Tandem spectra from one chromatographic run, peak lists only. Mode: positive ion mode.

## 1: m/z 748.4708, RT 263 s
m/e Abundance
89.057 27
133.083 12
149.059 6
153.102 7
161.093 6
168.104 7
177.020 7
203.124 7
211.132 10
229.143 100
230.151 18
268.105 6
271.154 7
317.193 16
341.135 7
343.127 6
380.277 6
405.251 11
470.281 7
484.268 7
552.200 7
596.361 9
644.013 7
711.796 8
731.447 8
732.444 7
745.450 8
748.468 76

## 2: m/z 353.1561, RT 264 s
m/e Abundance
121.067 7
123.112 8
149.056 4
151.112 8
169.129 5
175.984 6
191.100 6
199.141 7
207.046 7
218.114 4
229.131 6
231.135 5
233.113 6
235.130 5
243.149 4
254.140 5
267.893 5
273.124 4
293.109 7
293.139 12
294.131 4
294.944 5
310.157 4
311.955 4
316.151 6
319.188 4
351.206 5
353.159 100

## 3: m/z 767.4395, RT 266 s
m/e Abundance
101.072 4
115.080 3
133.085 5
169.081 4
179.068 3
199.129 14
200.140 3
212.927 3
251.163 4
271.166 4
303.157 4
383.425 4
457.137 3
473.333 3
552.580 4
557.203 3
561.449 3
595.330 4
600.838 4
629.125 4
683.394 3
688.113 4
737.333 5
763.476 7
764.445 4
765.228 4
765.432 9
767.439 100

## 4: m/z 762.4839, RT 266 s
m/e Abundance
157.094 7
161.130 11
177.110 12
178.114 15
199.131 100
200.125 9
232.127 11
243.163 9
285.175 11
327.307 9
383.293 8
399.197 7
403.220 10
404.744 10
461.767 11
472.240 8
491.319 8
615.225 10
632.258 7
644.338 8
646.404 8
695.286 12
701.981 10
707.751 8
727.441 8
728.191 8
758.090 8
759.389 10

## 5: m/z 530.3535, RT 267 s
m/e Abundance
89.057 8
103.037 1
124.077 2
133.085 13
143.105 100
144.077 3
144.108 10
177.109 4
187.133 2
221.136 4
232.138 2
265.159 2
275.187 4
292.243 2
297.159 2
319.206 3
320.054 2
371.226 2
405.736 2
469.294 2
478.261 2
512.016 1
513.324 33
514.328 9
527.118 1
527.223 2
527.274 2
530.354 69

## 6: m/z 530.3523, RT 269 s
m/e Abundance
89.058 10
99.086 4
133.083 10
133.101 3
143.074 3
143.105 100
144.109 12
164.070 2
166.100 3
173.133 3
177.109 15
178.112 3
188.108 3
207.148 3
221.142 3
242.071 4
265.165 6
280.154 4
303.145 3
309.189 4
401.234 4
506.243 3
513.327 37
514.323 5
527.121 3
527.256 3
527.286 3
530.354 69

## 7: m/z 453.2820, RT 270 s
m/e Abundance
89.054 12
95.090 11
103.047 9
141.074 13
143.104 9
148.080 11
154.923 8
155.108 8
177.084 11
187.112 10
189.163 9
199.135 11
221.146 10
223.126 8
254.935 10
270.101 10
280.160 16
283.167 10
292.968 10
295.694 12
296.947 11
306.988 10
362.197 12
369.997 9
397.268 11
423.664 9
436.233 9
453.282 100

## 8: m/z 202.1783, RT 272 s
m/e Abundance
153.020 5
154.142 6
156.175 7
164.928 6
174.181 21
175.158 6
175.188 4
177.980 5
183.075 6
185.172 14
202.178 100

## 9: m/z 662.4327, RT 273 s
m/e Abundance
89.059 11
133.084 18
135.114 2
143.104 86
144.107 11
177.111 7
178.112 2
187.135 2
221.134 5
221.961 2
273.036 2
275.195 5
300.192 2
365.164 2
505.275 2
523.726 2
557.554 2
557.670 2
605.393 2
645.409 19
646.412 5
656.594 2
658.770 2
659.873 2
660.382 4
660.705 3
660.886 3
662.432 100

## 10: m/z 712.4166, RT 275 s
m/e Abundance
132.005 4
135.083 4
137.095 4
143.100 3
144.113 4
149.030 4
172.064 4
183.138 5
218.063 3
237.071 5
269.076 3
281.115 5
288.967 3
321.878 4
429.118 3
573.184 4
582.959 4
595.332 6
602.973 3
633.401 5
652.411 4
673.030 4
702.409 4
708.463 4
709.374 5
710.177 4
710.359 6
712.415 100

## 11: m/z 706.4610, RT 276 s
m/e Abundance
99.079 5
111.081 5
117.087 6
133.084 9
143.105 53
144.108 8
147.046 6
179.087 5
221.142 12
265.164 7
289.203 7
311.250 6
334.213 5
363.198 5
455.253 5
506.751 6
644.005 8
647.212 5
674.375 5
686.476 5
689.432 12
689.480 7
690.419 6
703.220 20
703.349 7
704.218 8
704.419 14
706.464 100

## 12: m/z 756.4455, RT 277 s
m/e Abundance
89.059 7
133.089 8
147.058 7
177.113 10
193.047 7
265.176 7
295.234 6
333.149 7
335.335 7
339.203 6
344.945 7
379.124 6
385.092 10
393.206 7
415.114 8
429.006 8
429.118 31
459.028 6
461.292 7
568.008 8
605.286 6
614.016 6
635.441 6
638.288 7
639.367 8
648.345 7
661.317 6
756.446 100

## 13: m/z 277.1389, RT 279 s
m/e Abundance
125.978 4
131.090 8
133.909 5
139.114 11
152.109 8
160.121 4
172.139 6
176.962 4
195.138 6
201.043 6
211.043 5
213.925 4
223.025 4
233.128 4
255.964 5
277.142 100

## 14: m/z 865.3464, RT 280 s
m/e Abundance
116.076 8
133.084 6
143.104 19
157.103 7
225.114 12
237.076 8
240.159 7
243.118 8
282.099 9
297.058 10
346.849 8
388.270 8
393.704 11
448.236 10
523.233 8
546.286 8
603.660 7
617.270 7
622.378 8
640.253 9
661.093 8
674.712 10
719.143 8
801.268 9
801.327 7
847.344 11
861.381 8
865.357 100

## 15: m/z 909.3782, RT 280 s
m/e Abundance
107.086 7
133.083 14
146.100 8
193.040 10
377.144 8
379.260 8
397.208 9
405.242 8
430.127 12
432.184 7
435.719 13
461.196 7
473.146 9
584.225 9
615.271 11
620.262 9
629.933 8
644.003 10
648.008 8
690.389 7
793.285 9
803.986 9
824.091 9
824.337 7
827.383 9
905.432 7
907.440 8
909.376 100

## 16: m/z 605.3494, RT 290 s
m/e Abundance
87.044 8
124.077 10
131.065 11
143.085 8
169.119 13
171.140 19
276.166 17
306.178 8
309.166 9
327.149 8
338.971 9
353.328 8
419.984 16
430.169 8
432.683 11
450.165 10
463.253 9
491.227 11
494.783 10
496.786 8
535.230 9
568.362 8
585.348 8
597.366 11
602.412 10
603.265 15
603.385 10
605.354 100

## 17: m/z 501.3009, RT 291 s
m/e Abundance
80.052 11
87.041 9
89.058 11
103.031 9
107.085 10
117.083 10
144.113 12
146.095 23
207.113 8
214.920 9
217.039 10
225.185 11
227.120 11
253.269 10
257.116 8
269.134 14
303.136 9
338.153 10
343.177 9
371.066 9
383.205 15
406.246 8
425.268 14
455.192 8
464.338 8
473.213 8
482.317 10
501.302 100

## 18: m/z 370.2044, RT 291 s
m/e Abundance
97.008 10
109.062 6
114.030 9
119.085 15
121.099 7
132.007 14
133.101 13
154.067 7
155.066 6
177.023 6
179.139 7
189.108 13
190.116 7
194.020 7
204.997 8
223.097 6
264.178 15
273.264 13
290.209 8
310.179 16
311.209 10
313.199 10
339.781 10
348.006 8
348.394 7
351.689 10
368.197 8
370.205 100

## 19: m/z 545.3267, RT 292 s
m/e Abundance
85.064 7
126.087 6
130.158 7
138.034 6
162.111 9
163.065 8
177.108 20
195.910 9
199.145 8
210.097 15
225.181 13
240.143 9
271.052 10
273.142 7
273.160 7
297.194 7
351.222 10
382.009 8
424.186 9
469.110 7
502.108 7
532.635 8
542.064 7
542.266 9
542.346 10
543.287 20
543.320 11
545.329 100

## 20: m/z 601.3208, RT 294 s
m/e Abundance
89.063 5
103.037 3
133.085 9
143.090 3
167.110 4
171.138 3
197.172 3
216.139 4
218.024 3
243.047 4
243.141 3
245.154 4
256.120 3
258.162 4
265.159 9
333.231 3
338.243 3
350.169 3
354.120 4
428.195 3
540.270 3
542.203 3
561.109 4
583.279 4
596.678 3
599.269 3
599.308 7
601.320 100

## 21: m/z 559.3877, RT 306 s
m/e Abundance
89.058 4
133.084 5
171.136 100
172.140 11
177.111 3
215.162 1
221.136 1
303.213 2
419.224 1
541.357 26
542.362 8
543.361 1
559.387 17

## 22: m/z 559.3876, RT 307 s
m/e Abundance
89.058 5
133.084 6
171.136 100
172.140 12
177.110 3
303.215 1
419.221 1
541.358 22
542.358 5
543.361 2
559.388 14

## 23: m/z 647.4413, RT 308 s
m/e Abundance
89.058 6
133.084 7
171.136 100
172.139 10
177.110 2
215.161 1
303.218 1
507.276 2
629.411 12
630.414 5
647.441 18

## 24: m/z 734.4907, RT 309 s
m/e Abundance
89.058 6
133.084 7
171.136 94
172.140 9
177.111 3
215.161 2
221.136 1
303.218 1
673.433 1
717.466 11
718.469 4
719.465 1
734.490 100

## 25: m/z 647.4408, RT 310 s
m/e Abundance
87.044 1
89.058 7
127.110 1
133.084 7
134.088 1
171.136 100
172.140 9
173.143 1
177.110 5
215.159 2
221.137 1
265.160 1
303.214 1
507.276 2
629.410 12
630.411 4
631.425 1
647.440 16

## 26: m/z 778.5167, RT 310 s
m/e Abundance
89.058 7
127.110 2
133.084 7
171.136 100
172.140 8
173.145 2
177.113 3
215.161 2
303.219 1
639.356 1
761.488 5
762.501 2
778.518 59

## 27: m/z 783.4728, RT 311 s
m/e Abundance
89.058 1
171.137 6
172.139 3
639.354 1
779.519 7
780.521 4
781.525 1
783.473 100

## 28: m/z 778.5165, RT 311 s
m/e Abundance
89.058 7
133.084 8
171.136 100
172.141 9
177.109 4
215.166 2
259.193 2
639.364 2
761.491 5
762.494 3
778.519 70

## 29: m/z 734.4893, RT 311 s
m/e Abundance
87.042 2
89.058 7
127.114 1
133.084 8
134.088 1
171.136 100
172.139 8
177.115 3
215.158 1
309.186 1
343.126 2
595.326 1
717.467 5
718.465 3
731.385 1
732.400 1
734.492 63

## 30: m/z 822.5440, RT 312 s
m/e Abundance
87.042 3
89.057 10
90.062 1
131.087 2
133.084 12
171.136 100
172.139 10
173.139 1
177.115 2
215.158 3
221.138 3
223.168 2
230.167 1
259.188 1
353.229 1
384.472 1
427.251 1
429.127 2
433.277 1
447.324 1
533.919 1
684.384 1
769.759 1
805.519 7
806.525 2
807.414 1
819.469 1
822.544 65

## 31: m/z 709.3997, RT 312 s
m/e Abundance
125.097 2
133.087 1
171.136 6
172.142 3
225.009 2
255.203 1
299.259 1
317.169 1
337.251 2
349.181 1
356.277 1
373.272 4
390.195 1
391.281 4
392.289 3
393.207 1
408.316 1
411.244 1
413.265 28
414.229 1
414.267 4
553.797 1
634.404 1
651.394 4
705.451 2
706.457 1
707.415 2
709.400 100

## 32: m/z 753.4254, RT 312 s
m/e Abundance
83.082 1
171.136 8
172.137 2
173.144 1
275.109 1
310.276 1
325.301 1
362.239 1
363.166 1
363.251 1
365.191 1
393.291 1
407.214 1
413.262 1
580.296 1
585.305 1
692.258 1
695.281 1
695.409 2
696.423 3
697.424 2
709.417 1
710.294 1
716.710 1
729.418 1
732.864 1
750.457 2
753.424 100

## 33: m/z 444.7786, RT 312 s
m/e Abundance
87.043 2
89.057 14
127.109 4
133.081 3
144.079 2
159.105 2
166.086 4
168.101 2
171.136 100
172.138 12
177.112 6
187.112 3
189.040 2
199.119 2
201.118 2
211.120 2
238.143 3
251.162 2
259.171 2
273.166 3
326.190 2
331.090 2
385.093 3
387.329 2
391.131 2
409.274 2
429.124 4
430.122 5

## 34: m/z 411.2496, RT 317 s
m/e Abundance
102.062 1
129.005 1
149.129 2
291.161 1
325.251 1
349.161 1
351.172 2
352.183 1
409.216 3
411.250 100

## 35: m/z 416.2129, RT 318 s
m/e Abundance
91.054 2
107.083 2
117.068 2
119.083 100
120.087 12
133.066 2
135.079 15
136.081 2
147.060 2
281.134 4
414.340 1
416.209 5

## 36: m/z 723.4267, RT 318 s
m/e Abundance
133.100 3
147.114 5
235.815 2
247.165 4
252.179 3
254.138 3
326.221 2
337.239 3
355.271 5
398.232 3
411.249 100
412.254 35
413.252 8
437.184 8
445.040 3
457.278 3
520.336 3
585.314 3
625.338 3
647.357 3
661.303 4
700.272 3
715.283 3
716.895 4
719.497 3
721.289 3
721.380 3
721.432 32

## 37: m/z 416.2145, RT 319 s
m/e Abundance
91.052 2
107.084 2
111.042 1
119.084 100
120.087 12
121.089 1
129.053 2
133.063 2
135.079 15
136.081 1
147.063 2
281.135 2
416.213 4

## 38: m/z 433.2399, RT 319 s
m/e Abundance
92.064 3
97.068 3
107.083 3
111.043 4
119.083 100
120.086 5
129.052 13
135.077 32
136.083 6
240.982 3
259.000 3
281.140 9
282.137 4
295.109 3
300.248 3
352.132 3
369.138 5
387.152 6
389.110 5
405.159 14
406.150 3
407.111 5
413.282 3
415.096 3
415.214 37
416.217 15
417.311 3
428.180 6

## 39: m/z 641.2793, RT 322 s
m/e Abundance
128.063 7
130.076 6
157.105 6
167.088 5
170.097 6
199.139 14
253.221 6
259.169 8
270.238 6
304.224 6
323.223 6
324.259 8
357.147 7
365.226 6
387.287 6
395.162 5
401.198 14
515.246 6
516.291 6
521.229 9
522.216 6
579.280 15
581.247 15
591.029 6
623.392 6
639.296 33
639.387 6
641.281 100

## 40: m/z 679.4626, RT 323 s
m/e Abundance
120.088 3
133.084 4
143.105 4
146.105 4
155.100 3
156.096 4
170.103 3
177.113 5
243.148 3
248.154 3
269.226 4
298.174 4
327.364 5
343.135 4
343.191 3
357.142 3
415.195 3
481.272 3
503.261 3
523.306 4
558.302 4
560.670 6
676.398 3
677.289 5
677.334 4
677.409 5
677.891 3
679.461 100

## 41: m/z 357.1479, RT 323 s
m/e Abundance
121.073 12
131.083 6
133.070 10
156.129 9
161.133 13
175.146 8
179.018 7
181.069 8
197.151 11
227.163 6
297.190 9
315.173 22
320.174 9
323.231 11
326.249 8
331.189 13
332.198 6
333.187 13
337.215 8
340.294 10
341.243 23
347.395 12
353.174 8
355.187 7
355.246 15
357.146 100

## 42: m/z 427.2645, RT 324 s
m/e Abundance
85.097 3
97.102 3
98.979 3
122.057 2
137.056 3
155.007 2
173.025 2
237.159 2
254.245 28
255.249 6
285.028 3
285.241 100
285.310 2
286.246 28
295.174 3
337.163 2
345.175 3
365.212 14
391.141 2
408.202 2
408.253 22
409.242 6
409.349 3
425.174 3
425.202 4
425.240 2
425.284 5
427.265 18

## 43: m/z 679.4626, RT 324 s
m/e Abundance
133.084 4
171.123 1
177.110 2
199.148 2
212.133 1
215.123 1
311.668 2
335.161 4
335.816 2
336.160 1
353.151 1
353.181 3
369.148 2
376.176 2
377.248 1
403.172 2
465.321 2
516.837 2
522.270 1
559.265 2
598.240 2
652.388 1
657.923 2
676.035 2
677.211 1
677.302 5
677.364 2
679.461 100

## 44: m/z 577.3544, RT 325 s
m/e Abundance
91.036 3
149.129 3
157.101 3
159.115 3
167.101 4
174.127 3
185.152 5
195.106 3
201.162 3
213.119 3
243.220 5
261.177 3
269.203 3
307.938 4
314.273 5
327.219 3
404.958 3
439.287 3
455.277 3
551.968 3
557.348 4
559.391 3
561.818 3
570.311 3
574.365 7
575.204 3
575.373 14
577.357 100

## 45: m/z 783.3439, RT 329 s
m/e Abundance
142.076 9
153.124 9
167.084 9
197.124 14
210.114 9
215.129 16
321.242 16
323.252 26
324.256 18
326.099 10
363.201 11
488.185 9
570.173 10
633.264 11
663.297 17
676.054 15
698.433 10
721.260 14
723.320 9
727.323 9
739.918 9
777.750 10
779.471 14
780.425 10
780.496 11
781.440 14
781.472 14
783.345 100

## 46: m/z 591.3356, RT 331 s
m/e Abundance
102.068 4
114.137 2
124.078 2
132.087 4
133.083 6
146.078 2
154.051 2
155.102 2
171.139 3
173.098 2
199.123 2
207.131 2
207.160 2
273.172 3
275.202 3
326.096 2
333.214 3
351.705 2
396.193 3
475.228 2
502.557 2
505.563 3
573.371 3
576.295 3
588.376 3
588.410 2
589.347 8
591.336 100

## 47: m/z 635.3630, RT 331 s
m/e Abundance
125.073 4
133.085 4
171.137 7
172.139 5
173.135 5
201.126 4
227.200 4
254.149 3
269.205 6
295.183 4
314.176 4
317.207 4
318.212 4
319.188 4
337.110 3
376.227 3
389.195 4
393.212 4
491.252 4
552.627 4
558.296 5
559.268 4
579.278 4
580.276 3
632.352 8
632.404 8
633.381 9
635.364 100

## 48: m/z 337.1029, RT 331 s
m/e Abundance
111.113 3
171.138 3
197.125 4
206.157 3
219.081 4
241.164 4
242.170 7
252.162 3
267.211 3
275.164 3
291.214 2
319.203 3
319.249 4
330.053 3
335.178 3
335.216 6
337.104 100

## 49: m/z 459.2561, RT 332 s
m/e Abundance
93.071 1
123.114 2
129.063 1
131.076 1
171.134 2
173.104 1
188.101 1
193.085 1
199.157 1
211.149 2
227.196 1
258.164 1
286.209 1
295.208 1
325.127 1
395.332 1
412.204 3
422.316 1
427.175 1
437.213 1
440.266 1
440.333 3
441.311 1
442.305 1
456.316 1
457.061 1
457.280 2
459.255 100

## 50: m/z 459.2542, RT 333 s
m/e Abundance
95.085 2
97.094 2
120.966 2
121.097 2
158.110 2
161.139 2
169.126 2
172.139 3
198.097 2
199.145 3
217.112 2
217.158 2
255.130 2
264.956 2
267.211 2
269.162 3
291.218 2
300.283 2
310.244 2
377.280 3
393.141 2
419.217 2
438.191 3
440.263 2
440.309 2
441.312 2
456.283 2
459.256 100

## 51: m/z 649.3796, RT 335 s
m/e Abundance
79.053 6
91.053 7
101.931 6
145.099 9
155.011 7
160.112 5
169.032 5
171.138 6
209.097 6
210.112 5
276.158 7
281.156 5
323.253 9
335.174 6
337.153 10
418.746 5
490.715 5
507.278 5
582.838 5
601.313 6
608.917 5
615.009 6
646.443 11
647.292 6
647.337 8
647.392 6
647.444 6
649.379 100

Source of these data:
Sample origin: Homo sapiens
Acquired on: maXis
Study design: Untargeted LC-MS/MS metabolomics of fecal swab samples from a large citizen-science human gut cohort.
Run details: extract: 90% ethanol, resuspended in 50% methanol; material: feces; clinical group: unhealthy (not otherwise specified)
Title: AmericanGut3K dataset
Tags: Fecal
